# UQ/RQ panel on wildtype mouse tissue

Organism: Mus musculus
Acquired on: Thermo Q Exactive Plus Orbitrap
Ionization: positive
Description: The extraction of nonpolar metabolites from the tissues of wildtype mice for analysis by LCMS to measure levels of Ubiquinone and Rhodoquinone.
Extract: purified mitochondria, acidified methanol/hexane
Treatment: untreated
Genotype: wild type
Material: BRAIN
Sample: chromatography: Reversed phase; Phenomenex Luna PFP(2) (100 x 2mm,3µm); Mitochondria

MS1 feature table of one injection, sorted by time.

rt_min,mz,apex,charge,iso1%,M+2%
1.65,892.488,3.9e4,-,-,-
1.65,863.552,3.6e4,-,-,-
1.66,850.481,3.7e4,-,-,-
1.66,706.544,3.6e4,-,-,-
1.66,772.583,5.3e4,-,-,-
1.66,854.585,4.0e4,-,-,-
1.66,881.487,3.5e4,-,-,-
1.66,876.534,6.5e4,-,-,-
1.66,721.588,4.4e4,-,-,-
1.67,930.620,3.5e4,-,-,-
1.67,748.514,8.1e4,-,-,-
1.67,944.476,3.8e4,-,-,-
1.68,818.596,3.6e4,-,-,-
1.68,864.534,3.7e4,-,-,-
1.68,821.507,3.2e4,-,-,-
1.68,943.478,3.4e4,-,-,-
1.68,850.466,3.7e4,-,-,-
1.69,854.582,3.8e4,-,-,-
1.69,886.543,5.6e4,-,-,-
1.69,835.518,5.6e4,-,-,-
1.69,612.544,3.9e4,-,-,-
1.69,880.515,3.6e4,-,-,-
1.70,876.547,6.3e4,-,-,-
1.70,892.471,3.5e4,-,-,-
1.70,765.518,3.6e4,-,-,-
1.70,856.497,4.8e4,-,-,-
1.70,892.482,3.8e4,-,-,-
1.71,844.529,4.6e4,-,-,-
1.71,686.542,1.2e5,1,40,-
1.71,864.529,3.4e4,-,-,-
1.71,844.520,4.8e4,-,-,-
1.71,833.248,4.5e4,-,-,-
1.71,862.515,4.1e4,-,-,-
1.71,853.500,3.8e4,-,-,-
1.71,882.493,3.6e4,-,-,-
1.71,706.544,3.9e4,-,-,-
1.71,880.580,3.3e4,-,-,-
1.72,748.513,8.2e4,-,-,-
1.72,820.526,4.8e4,-,-,-
1.72,828.546,3.7e4,-,-,-
